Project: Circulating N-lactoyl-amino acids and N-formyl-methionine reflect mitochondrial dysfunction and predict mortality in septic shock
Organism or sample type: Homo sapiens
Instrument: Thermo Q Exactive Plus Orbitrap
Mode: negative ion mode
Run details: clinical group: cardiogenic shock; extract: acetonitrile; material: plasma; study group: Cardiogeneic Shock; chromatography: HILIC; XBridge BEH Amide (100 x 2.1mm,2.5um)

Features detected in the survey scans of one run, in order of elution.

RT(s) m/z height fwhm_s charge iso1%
195 193.062 2.9e5 11 - -
195 261.087 2.5e5 6 - -
195 488.193 2.2e5 10 1 34
195 439.161 1.9e5 13 - -
195 219.037 1.8e5 11 - -
195 326.759 1.8e5 9 - -
195 282.778 1.6e5 9 - -
195 167.002 1.6e5 20 - -
195 176.762 1.2e5 6 - -
195 179.353 1.2e5 7 - -
195 476.183 1.1e5 9 - -
195 222.077 1.1e5 11 - -
195 271.041 1.0e5 12 - -
195 342.734 9.9e4 9 - -
195 182.028 9.6e4 11 - -
195 140.035 9.5e4 7 - -
195 324.762 9.3e4 9 - -
195 297.062 8.7e4 8 - -
195 400.692 8.5e4 8 - -
195 364.173 7.4e4 8 - -
195 273.057 7.4e4 11 - -
195 330.754 7.3e4 8 - -
195 294.068 7.2e4 7 - -
195 135.971 7.0e4 11 - -
195 407.101 7.0e4 7 - -
195 444.674 6.6e4 7 - -
195 202.961 6.5e4 9 - -
195 442.142 6.2e4 13 - -
195 200.987 6.2e4 13 - -
195 291.084 5.6e4 11 - -
195 159.939 5.6e4 11 - -
195 186.077 5.5e4 11 - -
195 402.689 4.9e4 6 - -
195 190.932 4.8e4 7 - -
195 199.011 3.6e4 8 - -
196 263.064 8.2e5 11 - -
196 161.009 7.8e5 14 1 9
196 149.046 6.8e5 12 1 7
196 132.868 3.6e5 44 - -
196 123.902 3.6e5 19 - -
196 265.061 2.8e5 11 - -
196 207.087 2.7e5 9 - -
196 134.865 2.1e5 41 - -
196 195.103 1.8e5 12 - -
196 292.071 1.8e5 8 - -
196 250.093 1.7e5 8 - -
196 371.105 1.7e5 13 - -
196 635.214 1.6e5 11 1 32
196 231.028 1.5e5 12 - -
196 433.236 1.3e5 9 - -
196 175.025 1.2e5 12 - -
196 302.066 1.2e5 8 - -
196 149.025 1.2e5 8 - -
196 313.120 1.1e5 12 - -
196 184.005 1.0e5 6 - -
196 300.068 1.0e5 12 - -
196 398.104 1.0e5 12 - -
196 301.051 9.2e4 9 - -
196 199.002 8.9e4 12 - -
196 258.992 8.5e4 8 - -
196 173.057 7.9e4 12 - -
196 384.718 7.8e4 7 - -
196 386.715 7.4e4 8 - -
196 262.060 7.1e4 8 - -
196 277.096 6.9e4 10 - -
196 277.033 6.8e4 9 - -
196 281.061 6.8e4 6 - -
196 288.769 6.7e4 9 - -
196 221.053 5.3e4 12 - -
196 233.025 5.3e4 8 - -
196 327.067 4.9e4 11 - -
196 226.997 4.8e4 13 - -
196 94.030 4.5e4 25 - -
196 219.024 4.1e4 6 - -
198 197.808 5.1e5 7 - -
198 176.039 4.7e5 27 - -
198 315.042 4.1e5 14 - -
198 195.811 3.5e5 13 - -
198 158.939 3.3e5 15 - -
198 162.839 3.2e5 41 - -
198 190.054 2.7e5 27 - -
198 347.038 2.6e5 8 - -
198 199.805 2.4e5 12 - -
198 188.093 2.1e5 12 - -
198 343.995 2.1e5 13 - -
198 240.028 1.9e5 7 - -
198 249.088 1.5e5 9 - -
198 447.094 1.5e5 8 - -
198 222.968 1.4e5 15 - -
198 275.036 1.4e5 11 - -
198 130.957 1.2e5 46 - -
198 159.030 1.2e5 30 - -
198 567.317 1.0e5 12 - -
198 329.152 9.1e4 11 - -
198 526.248 8.7e4 12 - -
198 242.025 8.1e4 6 - -
198 304.003 7.7e4 6 - -
198 334.118 7.0e4 6 - -
198 342.078 6.9e4 11 - -
198 250.982 5.4e4 13 - -
198 311.078 5.2e4 5 - -
198 257.043 5.2e4 8 - -
198 591.106 5.0e4 9 - -
198 301.106 4.6e4 6 - -
198 280.938 4.2e4 16 - -
198 495.297 4.0e4 12 - -
199 208.935 7.0e5 13 - -
199 210.932 3.2e5 13 - -
199 143.035 2.3e5 23 - -
199 197.046 1.8e5 13 - -
199 168.832 1.7e5 12 - -
199 115.004 1.7e5 17 - -
199 555.129 1.6e5 14 1 27
199 136.863 1.2e5 33 - -
199 135.045 9.6e4 13 - -
199 208.061 9.1e4 12 - -
199 202.032 8.7e4 8 - -
199 838.005 7.8e4 7 - -
199 209.934 7.4e4 14 - -
199 349.035 7.2e4 7 - -
199 175.001 6.7e4 7 - -
199 313.909 5.5e4 23 - -
199 132.946 4.1e4 10 - -
200 164.058 7.8e5 7 1 6
200 200.034 2.3e5 8 - -
200 214.997 1.4e5 20 - -
200 277.090 9.8e4 11 - -
200 161.842 5.8e4 18 - -
200 250.945 5.4e4 10 - -
200 156.043 3.6e4 7 - -
201 160.842 3.5e5 41 - -
201 332.916 2.0e5 20 1 13
201 216.993 5.6e4 18 - -
202 346.093 6.9e4 10 - -
202 310.116 6.3e4 7 - -
202 367.055 5.5e4 9 - -
202 242.985 4.3e4 23 - -
202 286.912 4.2e4 17 - -
205 282.052 3.8e4 9 - -
206 197.032 3.6e5 7 1 6
206 245.078 3.5e5 9 1 11
206 185.022 1.8e5 15 - -
206 253.019 6.8e4 20 - -
206 305.099 5.7e4 7 - -
206 232.925 4.8e4 19 - -
206 385.029 4.7e4 9 - -
206 210.060 4.0e4 11 - -
207 193.013 1.0e5 9 - -
207 276.932 9.9e4 32 - -
207 97.005 7.7e4 9 - -
207 162.042 7.4e4 12 - -
207 187.019 6.4e4 12 - -
207 172.958 6.0e4 21 - -
207 158.119 5.9e4 9 - -
207 259.921 4.6e4 29 - -
207 296.100 3.2e4 13 - -
208 305.055 6.3e5 8 1 13
208 258.921 2.4e5 31 - -
208 293.055 2.1e5 9 1 10
208 248.024 1.8e5 11 - -
208 257.078 1.6e5 9 - -
208 114.031 1.3e5 9 - -
208 137.036 1.3e5 23 - -
208 195.011 3.5e4 6 - -
210 257.925 5.7e4 28 - -
211 619.289 7.5e5 6 1 36
211 356.175 1.5e5 8 2 49
211 599.321 9.1e4 6 - -
211 411.108 5.0e4 8 - -
211 643.289 4.1e4 9 - -
212 597.305 2.9e5 5 1 32
214 595.289 6.6e5 6 1 27
214 215.015 2.8e5 9 1 8
214 363.165 6.5e4 14 2 53
214 837.007 4.0e4 20 - -
215 156.103 4.8e4 9 - -
215 332.077 3.2e4 13 - -
216 262.621 4.3e5 6 - -
216 526.248 1.3e5 9 1 31
216 156.067 1.2e5 17 - -
217 264.626 3.0e5 6 2 20
217 364.173 2.6e5 9 2 43
217 217.062 1.4e5 15 - -
217 199.954 1.2e5 27 - -
217 243.135 1.2e5 6 - -
217 281.617 1.1e5 5 - -
217 251.945 1.1e5 37 - -
217 180.053 9.3e4 9 - -
217 268.065 8.6e4 6 - -
217 138.988 6.4e4 19 - -
217 839.337 4.4e4 12 - -
217 328.484 4.2e4 17 - -
217 218.941 3.9e4 16 - -
217 693.336 3.8e4 19 - -
217 696.664 3.7e4 11 - -
217 380.906 3.5e4 6 - -
217 355.984 3.3e4 15 - -
217 304.660 3.2e4 6 - -
219 167.035 4.6e5 9 1 9
219 197.958 2.2e5 28 - -
219 431.099 1.4e5 4 - -
219 252.088 1.2e5 6 - -
219 99.926 1.0e5 26 - -
219 350.088 9.3e4 5 - -
219 318.968 7.6e4 10 - -
219 200.951 6.9e4 22 - -
219 695.333 5.4e4 10 - -
219 302.928 5.2e4 9 - -
220 140.976 4.9e5 23 1 19
220 168.030 4.4e5 5 - -
220 87.973 4.0e5 27 - -
220 264.102 3.8e5 7 - -
220 89.970 2.7e5 26 - -
220 127.051 2.6e5 6 - -
220 193.979 2.0e5 20 - -
220 611.380 1.6e5 7 1 44
220 302.115 1.4e5 6 - -
220 123.949 1.3e5 20 - -
220 197.973 1.2e5 21 - -
220 125.946 1.2e5 21 - -
220 288.779 1.1e5 12 - -
220 295.130 1.1e5 5 - -
220 280.993 9.8e4 9 - -
220 316.970 9.3e4 5 - -
220 108.920 8.6e4 27 - -
220 242.961 6.1e4 16 - -
220 836.009 5.6e4 6 - -
220 138.056 5.2e4 6 - -
220 837.340 4.7e4 7 - -
220 944.012 4.3e4 12 - -
220 248.980 4.1e4 9 - -
220 203.050 4.0e4 6 - -
221 307.048 8.5e5 5 2 34
221 128.035 7.4e5 10 - -
221 112.999 5.7e5 10 1 9
221 131.035 5.2e5 11 - -
221 166.018 4.7e5 6 - -
221 241.120 4.6e5 9 1 15
221 119.045 3.6e5 11 - -
221 105.019 3.1e5 11 - -
221 173.082 2.8e5 9 - -
221 195.976 2.6e5 27 - -
221 159.066 2.5e5 9 - -
221 130.051 2.5e5 12 - -
221 187.098 2.2e5 10 - -
221 257.176 2.2e5 6 - -
221 126.031 2.1e5 13 - -
221 196.029 2.0e5 7 - -
221 108.030 1.8e5 10 - -
221 112.015 1.6e5 11 - -
221 319.059 1.5e5 8 - -
221 201.113 1.3e5 8 - -
221 452.193 1.2e5 8 - -
221 359.135 1.1e5 20 - -
221 138.002 1.1e5 5 - -
221 107.050 1.0e5 11 - -
221 337.168 1.0e5 6 - -
221 123.048 9.5e4 11 - -
221 120.049 8.1e4 10 - -
221 106.923 7.8e4 28 - -
221 291.210 6.6e4 6 - -
221 121.044 6.3e4 7 - -
221 156.030 6.2e4 10 - -
221 121.033 6.1e4 9 - -
221 91.967 4.9e4 21 - -
221 498.990 4.7e4 7 - -
221 330.481 4.6e4 17 - -
222 142.051 8.5e5 12 1 12
222 88.004 7.2e5 10 - -
222 144.067 6.5e5 5 - -
222 147.066 6.3e5 5 - -
222 215.073 6.2e5 4 - -
222 261.008 6.1e5 5 - -
222 273.008 5.3e5 5 - -
222 189.004 5.0e5 10 - -
222 222.077 4.9e5 5 - -
222 112.986 4.6e5 12 - -
222 74.025 4.4e5 13 - -
222 167.046 4.4e5 7 - -
222 158.082 4.3e5 7 - -
222 177.023 4.1e5 7 - -
222 94.981 3.7e5 5 - -
222 145.051 3.7e5 10 - -
222 217.035 3.5e5 5 - -
222 255.160 3.4e5 6 - -
222 357.165 3.2e5 8 2 45
222 178.054 3.0e5 4 - -
222 615.103 2.9e5 6 1 30
222 281.249 2.6e5 16 1 21
222 152.002 2.6e5 6 - -
222 210.033 2.6e5 5 - -
222 279.233 2.2e5 15 1 25
222 186.984 2.2e5 4 - -
222 143.035 2.1e5 7 - -
222 208.062 1.8e5 4 - -
222 127.015 1.7e5 15 - -
222 180.067 1.4e5 4 - -
222 170.082 1.2e5 6 - -
222 255.024 1.2e5 6 - -
222 114.056 1.1e5 12 - -
222 172.062 1.1e5 4 - -
222 333.038 1.1e5 10 - -
222 157.062 1.0e5 11 - -
222 91.051 9.8e4 15 - -
222 188.093 9.5e4 7 - -
222 196.049 8.3e4 7 - -
222 269.212 7.9e4 20 - -
222 581.297 7.5e4 7 - -
222 253.218 6.5e4 16 - -
222 185.082 6.5e4 13 - -
222 347.047 5.7e4 6 - -
222 140.035 5.2e4 21 - -
222 141.031 5.0e4 15 - -
222 227.202 4.8e4 40 - -
222 154.026 4.0e4 5 - -
222 132.030 3.5e4 11 - -
223 105.053 8.3e5 5 - -
223 90.019 7.6e5 16 - -
223 129.056 6.9e5 22 - -
223 144.030 5.9e5 6 - -
223 104.044 5.8e5 5 - -
223 159.030 5.1e5 5 - -
223 145.014 5.0e5 15 - -
223 121.030 4.4e5 121 - -
223 283.264 3.8e5 17 1 17
223 180.034 3.7e5 5 - -
223 79.957 3.2e5 6 - -
223 132.055 2.5e5 5 - -
223 195.033 2.1e5 6 - -
223 186.114 2.1e5 4 - -
223 234.081 2.0e5 5 - -
223 254.040 1.9e5 5 - -
223 112.040 1.6e5 13 - -
223 445.078 1.4e5 7 - -
223 332.017 1.2e5 5 - -
223 143.071 1.2e5 32 - -
223 250.039 1.2e5 6 - -
223 288.010 1.2e5 5 - -
223 110.025 1.2e5 16 - -
223 92.975 1.2e5 30 - -
223 171.103 8.6e4 38 - -
223 122.025 8.5e4 32 - -
223 344.157 8.3e4 13 - -
223 253.942 8.1e4 36 - -
223 125.900 7.8e4 13 - -
223 123.020 7.3e4 11 - -
223 99.046 7.2e4 7 - -
223 138.020 7.0e4 12 - -
223 171.066 6.6e4 12 - -
223 411.203 6.2e4 7 - -
223 133.061 5.3e4 11 - -
223 184.062 4.9e4 10 - -
223 322.126 4.9e4 9 - -
223 138.031 4.8e4 12 - -
223 134.013 4.7e4 5 - -
223 481.245 4.6e4 5 - -
225 314.056 5.7e5 6 2 33
225 158.046 5.5e5 6 - -
225 115.040 5.4e5 13 - -
225 330.919 5.3e5 6 1 28
225 252.942 5.1e5 37 - -
225 111.045 4.9e5 5 - -
225 254.939 1.9e5 37 - -
225 253.083 1.7e5 5 - -
225 222.044 1.5e5 5 - -
225 329.923 1.3e5 7 - -
225 155.046 1.2e5 6 - -
225 190.018 1.0e5 9 - -
225 629.119 9.9e4 6 - -
225 267.035 8.5e4 15 - -
225 278.938 8.1e4 15 - -
225 311.912 6.7e4 8 - -
225 303.012 6.6e4 7 - -
225 316.660 5.9e4 12 - -
225 356.916 5.9e4 15 - -
225 220.887 5.2e4 26 - -
225 126.020 4.7e4 11 - -
226 113.024 4.9e5 10 - -
226 349.003 4.9e5 5 - -
226 175.025 3.6e5 12 - -
226 312.909 2.5e5 10 1 29
226 196.073 1.7e5 6 - -
226 232.029 1.4e5 7 - -
226 234.931 1.2e5 35 - -
226 128.047 1.2e5 6 - -
226 278.975 1.2e5 15 - -
226 183.052 1.1e5 5 - -
226 276.018 8.9e4 5 - -
226 236.928 5.9e4 5 - -
226 222.991 3.7e4 27 - -
227 100.004 7.5e5 6 - -
227 525.035 5.5e5 9 1 31
227 230.023 4.4e5 6 - -
227 93.035 3.6e5 6 - -
227 150.056 1.7e5 7 - -
227 263.011 1.5e5 5 - -
227 232.020 1.5e5 5 - -
227 305.055 1.3e5 9 - -
227 290.993 1.3e5 6 - -
227 137.987 1.2e5 9 - -
